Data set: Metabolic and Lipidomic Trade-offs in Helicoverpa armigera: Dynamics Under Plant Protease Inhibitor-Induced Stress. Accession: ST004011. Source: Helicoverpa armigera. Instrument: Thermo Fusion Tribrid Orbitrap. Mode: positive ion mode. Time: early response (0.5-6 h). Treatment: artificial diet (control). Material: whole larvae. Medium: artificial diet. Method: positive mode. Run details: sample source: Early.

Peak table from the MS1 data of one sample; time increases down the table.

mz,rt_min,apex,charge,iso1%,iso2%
639.531,9.93,7.4e5,1,27,-
978.760,9.93,6.0e5,1,70,25
678.506,9.93,2.8e5,1,50,-
1171.788,9.93,2.3e5,-,-,-
426.430,9.96,5.6e5,1,28,-
725.559,9.96,1.5e5,-,-,-
830.570,9.96,1.3e5,-,-,-
311.258,9.96,1.1e5,-,-,-
646.499,9.96,1.0e5,-,-,-
628.542,9.96,8.9e4,-,-,-
700.491,9.99,9.7e5,1,39,-
614.536,9.99,4.6e5,-,-,-
938.511,9.99,3.1e5,1,43,-
761.550,9.99,1.4e5,-,-,-
564.429,9.99,9.7e4,-,-,-
531.408,10.02,9.3e5,1,29,-
407.290,10.02,8.4e5,1,28,-
538.519,10.02,7.8e5,-,-,-
512.527,10.02,2.0e5,-,-,-
553.390,10.02,1.5e5,-,-,-
719.462,10.02,6.2e4,-,-,-
726.544,10.02,5.7e4,-,-,-
776.581,10.05,8.7e5,1,57,13
705.554,10.05,2.5e5,1,44,-
391.284,10.05,1.8e5,-,-,-
471.383,10.05,1.7e5,-,-,-
928.480,10.05,1.1e5,-,-,-
261.221,10.05,7.3e4,-,-,-
672.526,10.05,5.2e4,-,-,-
589.483,10.08,7.3e5,1,36,-
902.576,10.08,6.9e5,1,48,15
726.507,10.08,4.6e5,1,44,-
516.426,10.08,3.3e5,-,-,-
634.541,10.08,1.9e5,1,47,-
1006.498,10.08,1.7e5,-,-,-
489.314,10.08,1.1e5,-,-,-
958.646,10.08,7.7e4,-,-,-
570.509,10.11,1.0e6,1,34,9
575.503,10.11,8.8e5,1,31,-
747.517,10.11,7.1e5,1,44,12
666.550,10.11,5.6e5,1,19,-
528.499,10.11,3.4e5,1,43,-
337.274,10.11,1.8e5,-,-,-
760.512,10.11,1.8e5,1,57,-
983.717,10.11,1.6e5,1,67,-
979.685,10.11,1.2e5,-,-,-
445.335,10.11,1.2e5,-,-,-
462.361,10.11,1.1e5,-,-,-
709.526,10.11,1.0e5,1,50,-
496.421,10.11,6.1e4,-,-,-
312.165,10.11,5.9e4,-,-,-
468.389,10.11,5.8e4,-,-,-
704.523,10.14,9.0e5,1,44,11
794.578,10.14,8.6e5,1,53,17
279.232,10.14,7.5e5,1,21,-
769.500,10.14,4.3e5,1,48,-
563.494,10.14,3.7e5,-,-,-
635.514,10.14,3.2e5,1,43,-
353.268,10.14,1.7e5,-,-,-
791.482,10.14,1.6e5,1,41,-
556.493,10.14,8.7e4,-,-,-
673.481,10.14,8.4e4,-,-,-
962.678,10.14,5.7e4,-,-,-
671.465,10.17,8.2e5,1,42,-
861.549,10.17,6.6e5,1,50,20
883.531,10.17,6.0e5,1,49,15
598.531,10.17,3.7e5,-,-,-
981.702,10.17,1.6e5,1,54,-
905.513,10.17,1.4e5,1,56,-
710.473,10.17,1.2e5,-,-,-
638.499,10.17,1.0e5,-,-,-
563.467,10.17,9.9e4,-,-,-
955.685,10.17,9.4e4,-,-,-
438.379,10.17,8.2e4,-,-,-
645.449,10.17,8.2e4,-,-,-
445.288,10.17,7.0e4,-,-,-
279.159,10.17,5.9e4,-,-,-
452.395,10.17,5.3e4,-,-,-
624.520,10.21,1.1e6,1,43,-
790.559,10.21,7.1e5,1,39,11
297.242,10.21,6.2e5,-,-,-
799.533,10.21,5.1e5,1,46,13
739.536,10.21,2.4e5,1,43,-
623.463,10.21,2.0e5,1,41,-
693.569,10.21,1.3e5,-,-,-
571.433,10.21,1.1e5,-,-,-
533.341,10.21,9.8e4,-,-,-
973.501,10.21,8.3e4,-,-,-
747.602,10.21,7.5e4,-,-,-
696.541,10.24,5.5e5,1,45,-
787.531,10.24,4.1e5,-,-,-
736.533,10.24,2.6e5,1,48,-
872.564,10.24,2.1e5,1,39,-
664.515,10.24,1.5e5,-,-,-
758.534,10.24,1.3e5,-,-,-
953.669,10.24,5.6e4,-,-,-
526.519,10.27,1.1e6,1,35,-
965.706,10.27,5.7e5,1,73,29
790.536,10.27,4.4e5,-,-,-
820.508,10.27,3.5e5,1,41,-
722.512,10.27,2.2e5,1,54,-
623.536,10.27,1.8e5,1,33,-
675.517,10.27,1.7e5,-,-,-
564.535,10.27,1.7e5,-,-,-
429.373,10.27,1.5e5,-,-,-
299.258,10.27,1.3e5,-,-,-
730.490,10.27,9.4e4,-,-,-
939.691,10.27,8.3e4,-,-,-
711.477,10.27,6.8e4,-,-,-
620.509,10.27,6.3e4,-,-,-
951.731,10.27,5.5e4,-,-,-
371.315,10.27,5.4e4,-,-,-
963.690,10.30,4.6e5,1,55,-
612.520,10.30,3.3e5,1,49,-
866.575,10.30,3.3e5,1,52,-
628.552,10.30,2.7e5,-,-,-
617.475,10.30,2.4e5,1,48,-
730.576,10.30,2.1e5,-,-,-
699.543,10.30,1.9e5,-,-,-
730.508,10.30,1.6e5,-,-,-
406.329,10.30,1.5e5,-,-,-
669.495,10.30,1.4e5,-,-,-
593.514,10.30,1.1e5,-,-,-
638.535,10.30,1.0e5,-,-,-
313.274,10.30,9.4e4,-,-,-
828.611,10.30,6.1e4,-,-,-
573.449,10.33,9.4e5,1,37,-
958.735,10.33,8.6e5,1,74,-
786.527,10.33,8.1e5,-,-,-
600.520,10.33,4.4e5,-,-,-
758.471,10.33,3.4e5,-,-,-
619.530,10.33,2.8e5,-,-,-
605.475,10.33,2.1e5,-,-,-
582.508,10.33,1.4e5,-,-,-
795.515,10.33,1.3e5,-,-,-
828.552,10.33,1.1e5,-,-,-
764.522,10.36,1.1e6,-,-,-
626.536,10.36,9.9e5,-,-,-
647.512,10.36,9.8e5,1,45,-
654.567,10.36,9.3e5,1,33,-
784.487,10.36,7.3e5,-,-,-
608.525,10.36,5.6e5,1,35,-
277.216,10.36,5.4e5,-,-,-
490.462,10.36,5.1e5,-,-,-
713.545,10.36,3.4e5,-,-,-
637.540,10.36,3.3e5,-,-,-
962.760,10.36,2.8e5,1,46,-
820.630,10.36,2.8e5,1,63,-
606.509,10.36,2.2e5,-,-,-
743.570,10.36,2.1e5,-,-,-
611.525,10.36,2.1e5,-,-,-
934.734,10.36,1.8e5,-,-,-
957.723,10.36,1.6e5,-,-,-
932.718,10.36,1.3e5,-,-,-
295.227,10.39,1.1e6,-,-,-
573.488,10.42,6.3e5,-,-,-
677.523,10.45,7.7e5,-,-,-
333.300,10.48,2.6e5,-,-,-
692.566,10.51,6.5e5,-,-,-
203.085,10.51,5.7e5,-,-,-
782.480,10.54,1.1e6,-,-,-
777.110,10.54,8.1e5,-,-,-
760.566,10.54,4.4e5,-,-,-
782.468,10.56,9.4e5,-,-,-
553.483,10.59,4.7e5,-,-,-
1196.833,10.65,8.5e5,-,-,-
1182.826,10.65,4.3e5,-,-,-
764.544,10.65,3.5e5,-,-,-
795.067,10.65,3.3e5,-,-,-
537.488,10.68,5.5e5,-,-,-
604.538,10.68,4.9e5,-,-,-
580.502,10.68,4.2e5,-,-,-
854.578,10.68,3.6e5,-,-,-
591.498,10.71,5.3e5,-,-,-
806.057,10.73,4.8e5,-,-,-
736.487,10.73,3.8e5,-,-,-
766.558,10.76,1.2e6,1,49,-
492.478,10.76,1.1e6,1,33,-
1195.332,10.76,9.8e5,2,215,-
763.509,10.76,5.3e5,-,-,-
628.542,10.76,3.9e5,-,-,-
319.284,10.76,2.2e5,-,-,-
683.510,10.79,1.1e6,-,-,-
617.514,10.79,9.4e5,1,46,-
826.605,10.79,8.5e5,1,59,-
727.575,10.79,7.9e5,1,45,-
631.490,10.79,7.9e5,1,56,-
801.547,10.79,5.7e5,-,-,-
749.531,10.79,4.8e5,-,-,-
339.289,10.79,1.8e5,-,-,-
599.464,10.82,1.2e6,-,-,-
563.503,10.82,1.1e6,1,44,-
779.539,10.82,1.1e6,-,-,-
700.572,10.82,1.0e6,-,-,-
612.593,10.82,9.8e5,1,33,-
885.546,10.82,9.1e5,-,-,-
600.468,10.82,7.5e5,-,-,-
673.529,10.82,7.3e5,-,-,-
934.734,10.82,7.3e5,1,66,-
608.525,10.82,7.1e5,-,-,-
573.449,10.82,6.6e5,1,59,-
691.539,10.82,6.4e5,1,33,-
601.480,10.82,6.2e5,-,-,-
532.470,10.82,6.1e5,-,-,-
635.525,10.82,6.0e5,-,-,-
723.540,10.82,6.0e5,-,-,-
574.481,10.82,4.9e5,-,-,-
369.351,10.82,4.6e5,-,-,-
878.573,10.82,4.6e5,-,-,-
698.513,10.82,4.0e5,-,-,-
956.717,10.82,3.5e5,-,-,-
589.482,10.82,3.2e5,-,-,-
599.544,10.82,2.5e5,-,-,-
301.216,10.82,2.3e5,-,-,-
792.573,10.85,1.1e6,-,-,-
581.514,10.85,8.7e5,-,-,-
691.576,10.85,7.5e5,-,-,-
721.587,10.85,6.8e5,-,-,-
540.556,10.85,5.6e5,-,-,-
603.496,10.85,5.5e5,-,-,-
504.478,10.85,4.6e5,-,-,-
544.457,10.85,3.7e5,-,-,-
333.300,10.85,3.0e5,-,-,-
782.696,10.85,2.7e5,-,-,-
716.556,10.88,1.0e6,1,62,-
944.755,10.88,6.7e5,1,71,-
580.493,10.88,5.6e5,1,36,-
932.718,10.88,5.0e5,1,81,-
667.563,10.88,2.7e5,-,-,-
958.734,10.91,8.5e5,1,60,-
598.542,10.91,5.9e5,-,-,-
717.488,10.91,5.0e5,-,-,-
822.647,10.91,2.6e5,-,-,-
703.611,10.94,8.8e5,-,-,-
804.612,10.94,5.8e5,1,66,-
786.602,10.94,3.3e5,-,-,-
567.498,10.94,2.6e5,-,-,-
693.577,10.97,4.0e5,-,-,-
604.370,10.97,3.4e5,-,-,-
587.343,10.97,2.3e5,-,-,-
722.242,10.97,1.9e5,-,-,-
754.535,11.00,5.3e5,-,-,-
610.541,11.00,4.4e5,-,-,-
593.514,11.00,3.9e5,-,-,-
786.500,11.00,3.7e5,-,-,-
943.742,11.00,3.0e5,-,-,-
624.418,11.00,2.5e5,-,-,-
663.545,11.03,6.4e5,-,-,-
607.391,11.03,3.6e5,1,62,-
742.477,11.03,3.6e5,-,-,-
576.498,11.05,3.9e5,-,-,-
746.550,11.08,9.3e5,-,-,-
730.595,11.08,8.2e5,-,-,-
742.571,11.08,8.1e5,-,-,-
1172.842,11.08,7.6e5,-,-,-
781.055,11.08,4.2e5,-,-,-
758.634,11.11,9.7e5,-,-,-
704.522,11.11,7.2e5,-,-,-
1161.349,11.11,7.1e5,1,101,-
676.547,11.11,6.1e5,-,-,-
796.526,11.11,3.0e5,-,-,-
202.078,11.14,8.4e5,-,-,-
464.143,11.14,4.1e5,-,-,-
548.504,11.14,4.1e5,-,-,-
1175.359,11.17,1.1e6,2,77,-
752.413,11.17,7.4e5,-,-,-
764.804,11.17,7.2e5,-,-,-
740.546,11.17,6.5e5,-,-,-
779.100,11.17,4.5e5,-,-,-
882.608,11.20,1.2e6,-,-,-
1161.851,11.20,1.2e6,-,-,-
791.144,11.20,1.2e6,-,-,-
778.110,11.20,1.1e6,-,-,-
579.499,11.20,7.0e5,-,-,-
1172.341,11.20,3.9e5,-,-,-
784.653,11.25,1.2e6,-,-,-
1188.369,11.25,1.1e6,-,-,-
1188.870,11.25,4.9e5,-,-,-
708.576,11.25,4.0e5,-,-,-
536.503,11.25,3.9e5,-,-,-
784.732,11.25,3.7e5,-,-,-
1184.842,11.25,2.9e5,-,-,-
809.590,11.28,1.0e6,-,-,-
793.557,11.28,9.4e5,2,112,-
1185.347,11.28,7.3e5,2,179,-
1173.345,11.28,4.6e5,-,-,-
784.459,11.31,4.5e5,-,-,-
881.596,11.31,3.4e5,-,-,-
874.556,11.34,7.8e5,-,-,-
598.541,11.34,6.9e5,1,40,-
1198.356,11.34,6.4e5,2,117,-
620.525,11.34,3.1e5,-,-,-
594.509,11.37,9.9e5,1,33,-
822.540,11.37,6.6e5,1,42,-
784.665,11.37,5.8e5,-,-,-
807.069,11.39,1.2e6,-,-,-
848.539,11.39,4.1e5,-,-,-
794.604,11.39,3.0e5,-,-,-
738.589,11.42,7.5e5,1,63,42
828.623,11.42,5.4e5,1,68,-
702.543,11.42,4.4e5,-,-,-
692.522,11.42,4.3e5,-,-,-
677.559,11.42,3.7e5,-,-,-
792.631,11.42,3.4e5,-,-,-
960.749,11.42,3.0e5,-,-,-
949.711,11.42,2.9e5,-,-,-
263.237,11.42,2.5e5,-,-,-
959.738,11.42,2.2e5,-,-,-
561.488,11.45,1.1e6,1,48,-
918.740,11.45,8.4e5,-,-,-
612.593,11.45,8.3e5,1,59,-
610.542,11.45,7.7e5,1,63,-
556.530,11.45,6.4e5,1,42,-
463.146,11.45,5.1e5,-,-,-
587.465,11.45,4.6e5,-,-,-
790.558,11.45,3.8e5,-,-,-
547.472,11.45,3.6e5,-,-,-
739.509,11.45,2.9e5,-,-,-
802.596,11.48,9.5e5,-,-,-
769.584,11.48,7.3e5,-,-,-
640.624,11.48,6.9e5,1,42,-
577.519,11.48,6.6e5,-,-,-
832.582,11.48,5.4e5,-,-,-
497.456,11.48,4.1e5,-,-,-
1185.734,11.48,3.5e5,-,-,-
784.677,11.48,3.4e5,-,-,-
707.571,11.48,2.9e5,-,-,-
468.477,11.48,2.8e5,-,-,-
755.606,11.48,2.8e5,-,-,-
865.578,11.48,2.7e5,-,-,-
560.501,11.51,1.1e6,1,38,49
748.527,11.51,1.0e6,1,66,-
746.613,11.51,9.0e5,-,-,-
532.509,11.51,8.8e5,1,42,-
711.540,11.51,8.3e5,1,35,-
572.488,11.51,7.5e5,1,45,-
758.537,11.51,7.4e5,-,-,-
943.743,11.51,6.5e5,-,-,-
568.530,11.51,5.8e5,-,-,-
705.580,11.51,4.1e5,-,-,-
739.573,11.51,3.9e5,-,-,-
602.512,11.51,3.8e5,-,-,-
750.587,11.51,3.5e5,-,-,-
740.546,11.51,1.9e5,-,-,-
410.435,11.57,4.4e5,-,-,-
729.629,11.57,4.3e5,-,-,-
942.739,11.60,1.2e6,-,-,-
603.534,11.60,9.6e5,1,43,-
613.481,11.60,5.9e5,1,64,-
745.517,11.60,5.5e5,-,-,-
591.499,11.60,4.3e5,-,-,-
1177.007,11.60,4.2e5,1,66,-
916.724,11.60,3.4e5,-,-,-
514.483,11.60,2.9e5,-,-,-
415.357,11.60,2.7e5,-,-,-
661.551,11.60,2.4e5,-,-,-
339.289,11.60,1.9e5,-,-,-
578.514,11.63,1.1e6,1,49,-
714.543,11.63,7.6e5,1,52,-
634.590,11.63,2.2e5,-,-,-
768.591,11.66,6.7e5,1,36,-
745.588,11.66,6.4e5,-,-,-
674.535,11.66,5.2e5,-,-,-
557.454,11.66,4.9e5,-,-,-
926.745,11.66,4.3e5,1,76,-
1199.976,11.66,4.2e5,-,-,-
573.524,11.66,3.5e5,-,-,-
590.550,11.66,3.3e5,-,-,-
1173.961,11.66,3.0e5,-,-,-
789.520,11.66,2.1e5,-,-,-
922.768,11.66,1.9e5,-,-,-
583.470,11.69,7.2e5,1,39,-
515.413,11.69,6.5e5,1,39,-
567.535,11.69,4.3e5,-,-,-
755.579,11.69,3.0e5,-,-,-
920.755,11.72,9.3e5,-,-,-
656.582,11.72,8.8e5,1,35,-
691.576,11.72,7.9e5,1,51,-
261.221,11.72,2.6e5,-,-,-
792.595,11.72,2.4e5,-,-,-
601.480,11.72,2.0e5,-,-,-
511.472,11.74,6.0e5,-,-,-
788.516,11.74,4.9e5,-,-,-
528.499,11.74,3.3e5,-,-,-
760.638,11.77,6.6e5,-,-,-
768.576,11.77,5.9e5,1,51,-
783.071,11.77,5.4e5,-,-,-
772.077,11.77,4.5e5,-,-,-
850.555,11.77,4.1e5,-,-,-
798.542,11.77,3.1e5,-,-,-
951.726,11.77,2.0e5,-,-,-
622.540,11.80,7.9e5,1,58,-
1187.750,11.80,4.9e5,1,60,-
534.524,11.80,3.3e5,-,-,-
780.651,11.80,3.0e5,-,-,-
766.843,11.80,3.0e5,-,-,-
804.623,11.80,2.8e5,-,-,-
384.347,11.80,1.8e5,-,-,-
1152.872,11.83,1.1e6,1,65,38
702.544,11.83,7.9e5,1,46,-
